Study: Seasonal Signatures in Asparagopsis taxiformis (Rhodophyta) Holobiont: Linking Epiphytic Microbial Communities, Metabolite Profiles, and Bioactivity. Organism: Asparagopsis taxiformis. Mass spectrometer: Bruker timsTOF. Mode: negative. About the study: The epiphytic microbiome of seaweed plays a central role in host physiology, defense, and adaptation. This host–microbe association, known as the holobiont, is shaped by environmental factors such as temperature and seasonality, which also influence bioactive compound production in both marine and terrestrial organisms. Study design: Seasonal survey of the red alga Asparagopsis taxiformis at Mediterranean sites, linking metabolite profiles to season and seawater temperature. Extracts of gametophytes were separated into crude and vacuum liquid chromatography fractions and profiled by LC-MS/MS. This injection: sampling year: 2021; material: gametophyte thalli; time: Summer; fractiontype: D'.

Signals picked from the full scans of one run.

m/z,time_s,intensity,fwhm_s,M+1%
737.4683,656,3.4e3,52,-
833.6770,656,3.3e3,61,-
521.1279,656,3.3e3,9,-
710.6302,656,3.2e3,34,-
657.3349,656,3.0e3,56,60
647.3061,656,2.9e3,49,-
121.0296,656,2.8e3,33,-
735.5267,656,2.5e3,65,62
738.2195,656,2.5e3,11,-
572.4315,656,2.4e3,15,-
811.5130,656,2.2e3,37,-
599.3693,656,2.2e3,44,-
705.6403,656,2.1e3,16,-
656.3088,656,2.1e3,11,-
705.1031,656,2.0e3,11,-
704.8705,656,2.0e3,9,-
704.8049,656,2.0e3,11,103
705.1804,656,1.9e3,23,-
917.6207,656,1.8e3,7,-
599.2309,656,1.8e3,17,-
129.0557,656,1.7e3,47,-
473.2815,656,1.7e3,49,-
531.3728,656,1.7e3,59,-
526.3129,656,1.7e3,51,-
418.3428,656,1.6e3,11,-
425.1851,656,1.5e3,20,-
646.5114,656,1.4e3,22,-
595.5418,658,6.6e3,21,43
569.3291,658,6.2e3,34,40
701.5411,658,5.9e3,37,61
723.4542,658,5.9e3,66,56
729.6257,658,4.7e3,53,65
964.6286,658,4.3e3,14,-
723.4972,658,4.3e3,42,44
221.0673,658,3.9e3,61,-
307.1958,658,3.7e3,68,-
755.5275,658,3.6e3,37,59
357.3197,658,3.6e3,37,-
539.3238,658,2.9e3,43,-
845.6373,658,2.4e3,35,-
525.1234,658,2.4e3,8,-
755.4254,658,2.3e3,39,63
724.6458,658,2.1e3,34,-
953.5967,658,2.0e3,10,-
144.9648,658,1.9e3,194,-
220.1463,658,1.9e3,20,-
797.5532,658,1.8e3,29,-
671.2964,658,1.8e3,25,-
171.1392,658,1.7e3,26,-
637.1898,658,1.6e3,13,-
639.5201,658,1.4e3,14,-
509.2616,660,4.6e3,120,53
485.2709,660,3.7e3,54,41
765.5556,660,3.6e3,35,67
515.2814,660,3.5e3,51,-
443.1416,660,3.3e3,60,-
479.3052,660,3.0e3,61,-
585.3608,660,2.8e3,52,-
535.5202,660,2.8e3,27,-
383.1749,660,2.7e3,61,-
451.4521,660,2.5e3,84,-
141.0171,660,2.3e3,20,-
720.5523,660,2.3e3,22,-
633.2867,660,2.2e3,106,-
978.6436,660,2.1e3,14,-
174.0773,660,2.1e3,28,-
523.3933,660,2.1e3,96,-
550.3853,660,2.0e3,85,-
363.1850,660,1.9e3,90,-
171.1027,660,1.8e3,62,-
539.3912,660,1.6e3,37,-
556.2682,660,1.4e3,33,-
832.6773,662,6.1e3,66,-
230.8311,662,5.8e3,32,-
320.9983,662,4.4e3,9,-
380.7143,662,4.0e3,47,-
403.3248,662,3.9e3,82,34
501.4162,662,3.1e3,52,-
452.0178,662,2.9e3,7,-
553.3120,662,2.5e3,51,-
548.4246,662,2.4e3,98,-
710.2649,662,2.1e3,16,-
614.3579,662,1.9e3,23,-
700.6028,662,1.9e3,39,-
754.6569,662,1.6e3,19,-
744.6291,662,1.5e3,23,-
601.3546,662,1.4e3,12,-
226.8351,663,7.2e3,20,-
461.3638,663,6.0e3,18,-
161.1004,663,5.5e3,53,-
241.0746,663,4.3e3,73,-
681.6231,663,3.0e3,41,-
679.4492,663,2.8e3,57,-
682.3342,663,2.7e3,8,-
760.6202,663,2.5e3,59,-
409.4052,663,2.5e3,53,-
1175.7764,663,2.3e3,24,92
421.1489,663,2.2e3,96,-
733.4347,663,2.2e3,107,-
311.1175,663,2.2e3,77,-
631.2886,663,2.0e3,57,-
328.2856,663,1.9e3,8,-
420.1528,663,1.8e3,24,-
708.6509,663,1.6e3,30,-
288.7786,663,1.5e3,27,-
711.6331,663,1.4e3,21,-
662.3274,665,6.3e3,8,37
849.5729,665,6.0e3,14,49
481.4267,665,5.4e3,21,-
704.5737,665,3.8e3,20,-
863.5885,665,3.2e3,12,46
839.5433,665,2.1e3,14,-
411.1697,665,2.0e3,122,-
158.9391,665,1.8e3,19,-
244.8281,665,1.8e3,43,-
653.4972,665,1.8e3,25,-
166.9173,665,1.5e3,10,-
605.4456,665,1.3e3,8,-
311.1694,665,1.3e3,14,-
571.2596,666,7.1e3,13,42
130.9442,666,5.9e3,43,-
265.1479,666,1.6e3,34,-
607.2362,668,5.1e3,13,28
127.0015,668,3.5e3,46,-
597.2152,668,3.3e3,14,-
613.2305,668,2.6e3,16,-
619.2619,668,2.3e3,9,-
699.4078,668,1.5e3,32,-
659.3790,668,1.4e3,17,-
564.3441,670,6.9e3,7,-
717.4364,670,6.5e3,7,-
587.1877,670,5.8e3,16,30
599.2157,670,5.2e3,16,42
553.2091,670,4.6e3,16,30
717.6045,670,4.3e3,51,-
713.4274,670,3.1e3,31,-
551.2093,670,2.7e3,12,-
262.8384,670,2.2e3,10,-
260.8408,670,1.8e3,9,-
631.2604,670,1.5e3,10,-
583.2563,670,1.4e3,13,-
726.6251,672,6.5e3,36,48
601.2285,672,4.7e3,74,25
419.1514,672,4.4e3,93,-
619.2324,672,3.8e3,16,34
843.0693,672,2.5e3,19,-
617.2358,672,2.2e3,16,-
841.0715,672,1.9e3,10,-
294.1798,672,1.5e3,19,-
738.2200,672,1.3e3,7,-
575.1873,674,6.7e3,12,33
680.6196,674,5.5e3,37,-
541.2086,674,5.4e3,15,28
585.2165,674,4.2e3,12,-
581.1820,674,2.7e3,12,-
101.9338,674,2.3e3,87,-
740.6405,674,2.2e3,42,-
629.2612,674,1.9e3,13,-
705.5094,674,1.5e3,10,-
615.2302,674,1.3e3,10,-
511.2719,675,2.4e3,9,-
292.8920,675,1.3e3,19,-
709.4085,676,3.9e3,9,-
539.2107,676,2.8e3,15,-
115.9207,676,2.7e3,122,-
732.3308,676,2.0e3,23,-
729.1146,676,1.7e3,9,-
641.4580,676,1.3e3,16,-
727.1167,678,1.7e3,5,-
691.1410,678,1.2e3,7,-
529.3535,679,5.1e3,7,-
489.3943,679,4.3e3,6,-
325.3115,679,2.6e3,15,-
302.9878,679,2.2e3,11,-
598.5408,679,1.5e3,11,-
672.2733,682,4.2e3,11,31
651.4016,682,3.6e3,6,-
753.4336,682,1.9e3,7,-
326.2700,682,1.7e3,7,-
556.3024,683,1.6e3,8,-
634.5182,683,1.4e3,12,-
353.3428,683,1.1e3,12,-
640.3034,685,3.6e3,9,-
476.2763,685,2.1e3,14,-
496.2824,685,2.0e3,9,-
391.0210,685,1.7e3,8,-
531.4692,686,1.7e3,7,-
497.3403,691,2.0e3,6,-
232.9251,693,1.4e3,13,-
695.4279,694,4.3e3,10,45
174.9538,694,2.5e3,18,-
314.8936,694,1.5e3,11,-
234.9209,695,2.7e3,16,-
316.8895,695,2.0e3,16,-
154.9475,697,4.6e3,27,-
174.8873,697,2.4e3,21,-
176.9495,698,3.2e3,23,-
374.8603,698,1.4e3,13,-
290.9035,698,1.4e3,12,-
237.9160,699,4.7e3,17,-
